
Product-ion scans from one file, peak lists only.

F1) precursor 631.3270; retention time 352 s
[631.3273,100]
[495.2020,18]
[450.1442,35]
[405.0863,5]
[248.0894,19]

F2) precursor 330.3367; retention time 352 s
[330.3368,100]
[312.3262,85]
[294.3158,9]
[282.3155,8]
[109.1013,5]
[95.0856,7]
[83.0856,4]
[81.0700,7]
[67.0544,4]
[60.0447,52]

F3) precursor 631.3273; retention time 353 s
[631.3274,100]
[495.2020,19]
[450.1442,34]
[405.0865,4]
[248.0895,19]

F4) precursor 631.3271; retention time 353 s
[631.3274,100]

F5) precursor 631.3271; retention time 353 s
[631.3270,100]
[495.2019,20]
[450.1440,36]
[405.0863,4]
[248.0894,19]

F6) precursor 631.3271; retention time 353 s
[631.3269,100]
[495.2015,20]
[450.1441,29]
[405.0863,5]
[248.0896,19]

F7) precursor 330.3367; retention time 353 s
[330.3365,100]
[312.3259,86]
[294.3156,8]
[282.3154,9]
[109.1012,4]
[95.0855,8]
[81.0699,7]
[69.0699,4]
[67.0543,5]
[60.0446,56]

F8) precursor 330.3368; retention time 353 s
[330.3369,100]

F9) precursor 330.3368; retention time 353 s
[330.3368,100]
[312.3262,95]
[294.3158,9]
[282.3157,10]
[109.1012,5]
[95.0856,10]
[83.0856,5]
[81.0700,8]
[67.0544,6]
[60.0447,63]

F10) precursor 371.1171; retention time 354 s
[371.1172,51]
[349.1352,24]
[321.2595,19]
[320.2560,100]

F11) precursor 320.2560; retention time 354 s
[320.2560,100]

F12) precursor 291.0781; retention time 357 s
[291.0782,100]
[245.0728,54]
[219.0571,58]
[201.0465,15]

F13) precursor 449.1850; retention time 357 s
[449.1853,40]
[313.0600,100]
[267.0547,10]

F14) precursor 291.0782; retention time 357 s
[291.0782,100]
[245.0728,54]
[219.0572,60]
[201.0465,16]

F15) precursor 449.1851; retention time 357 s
[449.1852,35]
[313.0600,100]
[267.0547,9]

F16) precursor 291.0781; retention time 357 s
[291.0783,100]
[245.0729,61]
[219.0573,70]
[201.0466,17]

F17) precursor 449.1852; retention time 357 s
[449.1852,100]
[292.0815,11]
[291.0782,73]

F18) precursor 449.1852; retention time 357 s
[449.1854,36]
[313.0601,100]
[267.0548,11]

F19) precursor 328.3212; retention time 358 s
[328.3211,100]
[310.3105,10]
[298.3105,12]
[282.3157,4]
[95.0856,2]
[71.0856,2]
[69.0700,2]
[60.0447,5]
[57.0702,3]
[56.0498,3]

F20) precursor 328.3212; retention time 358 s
[328.3211,100]
[310.3105,10]
[298.3105,11]
[282.3158,3]
[95.0856,2]
[81.0699,2]
[71.0856,2]
[60.0446,5]
[57.0701,2]
[56.0498,3]

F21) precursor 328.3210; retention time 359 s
[328.3210,100]
[310.3104,11]
[298.3105,13]
[282.3156,4]
[95.0856,2]
[81.0700,2]
[71.0856,3]
[60.0446,5]
[57.0701,3]
[56.0498,3]

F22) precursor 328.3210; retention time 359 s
[328.3211,100]
[310.3105,10]
[298.3105,11]
[282.3157,3]
[95.0856,2]
[83.0856,1]
[71.0856,2]
[60.0446,5]
[57.0702,2]
[56.0498,2]

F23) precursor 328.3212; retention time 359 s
[328.3212,100]

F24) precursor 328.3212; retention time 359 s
[328.3210,100]
[310.3104,11]
[298.3105,13]
[282.3156,4]
[95.0856,2]
[81.0699,1]
[71.0856,2]
[60.0446,4]
[57.0701,2]
[56.0498,2]

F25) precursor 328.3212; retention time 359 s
[328.3211,100]
[310.3105,10]
[298.3105,11]
[282.3157,3]
[95.0856,2]
[81.0700,1]
[71.0856,2]
[60.0446,5]
[57.0701,2]
[56.0498,2]

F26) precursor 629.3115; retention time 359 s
[629.3116,5]
[400.1802,6]
[329.3245,23]
[328.3212,100]

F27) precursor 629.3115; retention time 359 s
[629.3116,100]
[493.1865,27]
[449.1968,2]
[448.1287,13]
[404.1387,10]
[403.0708,11]
[361.0602,9]
[246.0739,14]

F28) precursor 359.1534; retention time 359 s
[359.1538,100]
[74.0601,2]

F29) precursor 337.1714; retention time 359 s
[337.1715,100]
[219.0571,9]
[201.0464,3]

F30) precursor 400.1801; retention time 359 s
[359.1537,100]

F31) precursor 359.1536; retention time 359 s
[359.1538,100]
[74.0601,3]

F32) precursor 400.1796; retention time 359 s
[359.1532,100]

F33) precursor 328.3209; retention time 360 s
[328.3209,100]
[310.3103,10]
[298.3104,11]
[282.3156,3]
[95.0855,2]
[81.0699,1]
[71.0856,2]
[60.0446,6]
[57.0701,3]
[56.0497,2]

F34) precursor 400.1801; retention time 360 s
[400.1802,16]
[360.1569,15]
[359.1537,66]
[338.1750,24]
[337.1717,100]

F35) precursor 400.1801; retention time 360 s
[359.1536,100]

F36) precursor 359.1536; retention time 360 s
[359.1537,66]
[338.1750,24]
[337.1717,100]

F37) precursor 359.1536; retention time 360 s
[359.1537,100]
[74.0601,2]

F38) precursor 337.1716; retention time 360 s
[337.1718,100]
[219.0572,9]
[201.0466,2]
[107.0857,1]

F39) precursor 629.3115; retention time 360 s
[629.3116,100]
[493.1865,27]
[449.1963,2]
[448.1286,13]
[404.1388,10]
[403.0708,11]
[361.0602,10]
[246.0739,14]

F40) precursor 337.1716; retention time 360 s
[337.1716,100]
[219.0571,9]
[201.0465,2]
[135.1170,1]
[107.0855,1]

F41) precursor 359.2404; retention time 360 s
[359.2369,100]
[74.0601,3]

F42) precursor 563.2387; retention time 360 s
[563.2393,100]

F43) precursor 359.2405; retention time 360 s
[359.2379,100]
[74.0601,4]

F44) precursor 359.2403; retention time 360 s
[359.2403,100]
[355.2884,5]
[354.2849,28]

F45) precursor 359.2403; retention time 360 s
[359.2386,100]
[74.0601,3]

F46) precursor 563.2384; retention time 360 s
[563.2389,100]

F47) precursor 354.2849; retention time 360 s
[354.2849,7]
[175.1330,12]
[103.0754,100]
[87.0442,6]
[59.0494,14]

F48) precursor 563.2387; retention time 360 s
[563.2394,100]

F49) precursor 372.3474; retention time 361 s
[372.3466,100]
[328.3214,32]
[310.3106,19]
[148.0838,19]
[147.0806,20]
[88.0757,34]
[60.0446,35]

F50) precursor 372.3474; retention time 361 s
[372.3474,100]
[354.3367,3]
[328.3211,37]
[310.3105,21]
[298.3107,3]
[88.0758,34]
[60.0447,45]
[56.0498,2]

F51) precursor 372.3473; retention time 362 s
[372.3474,100]
[354.3365,3]
[328.3211,37]
[310.3105,21]
[298.3107,3]
[88.0758,35]
[60.0447,46]

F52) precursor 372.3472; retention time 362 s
[372.3470,100]
[354.3366,3]
[328.3208,34]
[310.3103,20]
[298.3105,3]
[292.2997,2]
[95.0854,2]
[88.0757,33]
[60.0446,43]
[56.0497,2]

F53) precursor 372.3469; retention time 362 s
[372.3468,100]
[354.3353,3]
[328.3206,37]
[310.3101,21]
[298.3102,3]
[292.2992,2]
[88.0757,36]
[60.0446,49]
[56.0497,2]

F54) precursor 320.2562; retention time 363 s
[320.2565,100]

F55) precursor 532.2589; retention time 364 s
[532.2589,100]

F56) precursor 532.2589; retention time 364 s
[532.2592,100]
[396.1338,40]
[351.0759,51]
[149.0211,2]

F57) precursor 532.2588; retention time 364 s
[532.2589,100]
[396.1335,39]
[351.0757,50]

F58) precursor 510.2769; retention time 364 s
[510.2769,100]

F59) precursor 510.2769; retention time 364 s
[510.2773,37]
[374.1518,100]
[356.1411,21]
[329.0939,38]
[311.0832,7]
[283.0884,4]
[269.0730,6]
[219.0573,8]
[154.0865,20]
[81.0700,8]

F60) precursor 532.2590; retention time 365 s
[532.2594,100]
[396.1340,39]
[351.0760,50]
[149.0212,2]

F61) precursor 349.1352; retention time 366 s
[147.0805,100]

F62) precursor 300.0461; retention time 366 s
[300.0461,100]

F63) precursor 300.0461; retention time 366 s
[300.0463,7]
[295.0407,33]
[277.0303,100]
[259.0202,15]
[56.9651,4]

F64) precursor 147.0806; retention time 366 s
[147.0806,76]
[137.0963,8]
[124.0150,4]
[119.0857,100]
[117.0699,5]
[91.0543,14]

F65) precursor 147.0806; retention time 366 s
[147.0805,83]
[137.0963,9]
[124.0149,7]
[119.0856,100]
[117.0699,4]
[91.0543,12]

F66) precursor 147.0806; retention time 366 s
[147.0806,82]
[124.0150,65]
[119.0857,100]

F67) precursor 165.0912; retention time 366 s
[165.0912,15]
[147.0806,7]
[123.0805,5]
[121.1013,100]
[119.0857,4]
[105.0700,15]

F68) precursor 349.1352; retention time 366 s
[147.0806,100]
[119.0857,6]

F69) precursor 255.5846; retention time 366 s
[148.0838,4]
[147.0806,100]
[119.0856,5]

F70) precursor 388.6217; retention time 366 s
[388.6218,100]

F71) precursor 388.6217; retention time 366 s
[377.1142,7]
[368.1087,7]
[277.0303,7]
[148.0839,4]
[147.0806,100]
[119.0857,6]

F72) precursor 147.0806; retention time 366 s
[147.0806,81]
[137.0963,8]
[124.0150,6]
[119.0857,100]
[117.0700,4]
[91.0543,13]

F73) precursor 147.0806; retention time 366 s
[147.0806,84]
[137.0963,9]
[124.0151,8]
[119.0857,100]
[117.0700,4]
[91.0543,12]

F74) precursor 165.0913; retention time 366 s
[165.0912,15]
[147.0806,7]
[123.0805,5]
[121.1013,100]
[119.0857,4]
[105.0700,15]

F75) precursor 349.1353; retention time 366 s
[147.0806,100]
[119.0857,5]

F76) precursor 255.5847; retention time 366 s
[148.0838,5]
[147.0806,100]
[119.0857,5]

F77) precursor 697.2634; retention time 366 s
[349.1353,16]
[147.0807,100]

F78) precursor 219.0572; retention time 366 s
[219.0573,100]
[201.0466,3]
[159.0208,24]

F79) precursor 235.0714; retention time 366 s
[217.0416,29]
[147.0807,100]
[119.0857,9]

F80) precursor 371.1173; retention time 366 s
[371.1173,100]
[147.0806,2]

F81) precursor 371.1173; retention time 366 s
[371.1172,100]
[147.0806,2]

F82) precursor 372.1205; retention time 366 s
[372.1208,100]
[328.3211,14]
[310.3105,8]
[88.0758,13]
[60.0447,16]

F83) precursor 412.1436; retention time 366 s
[371.1172,100]

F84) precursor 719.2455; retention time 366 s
[371.1172,100]

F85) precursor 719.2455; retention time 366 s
[371.1174,100]

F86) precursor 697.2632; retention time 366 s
[349.1350,15]
[147.0806,100]

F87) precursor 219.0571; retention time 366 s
[165.0912,6]
[148.0838,11]
[147.0806,100]
[119.0857,7]

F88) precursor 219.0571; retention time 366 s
[219.0571,100]
[201.0464,3]
[159.0207,24]

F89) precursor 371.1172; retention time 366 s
[371.1171,100]
[147.0805,2]

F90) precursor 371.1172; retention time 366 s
[371.1172,100]

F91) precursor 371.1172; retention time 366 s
[371.2778,26]
[371.1171,100]

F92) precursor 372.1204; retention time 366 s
[372.1207,100]
[328.3210,6]
[310.3104,3]
[148.0840,1]
[147.0806,1]
[88.0758,6]
[60.0446,7]

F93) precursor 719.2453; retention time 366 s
[371.1170,100]

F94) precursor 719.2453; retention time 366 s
[371.1171,100]

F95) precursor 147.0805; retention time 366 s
[147.0804,83]
[137.0961,10]
[124.0148,4]
[119.0855,100]
[117.0698,4]
[91.0542,13]

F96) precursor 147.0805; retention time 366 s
[147.0804,74]
[137.0961,9]
[124.0149,5]
[119.0855,100]
[117.0698,5]
[91.0542,14]

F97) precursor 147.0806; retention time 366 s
[147.0806,76]
[137.0964,8]
[124.0151,7]
[119.0857,100]
[117.0700,5]
[91.0543,14]

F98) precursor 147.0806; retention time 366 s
[147.0806,84]
[137.0963,8]
[124.0150,11]
[119.0857,100]
[91.0543,13]

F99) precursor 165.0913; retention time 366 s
[165.0912,15]
[147.0806,6]
[123.0805,5]
[121.1013,100]
[119.0857,5]
[105.0700,15]

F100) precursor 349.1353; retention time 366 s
[147.0807,100]
[119.0857,5]
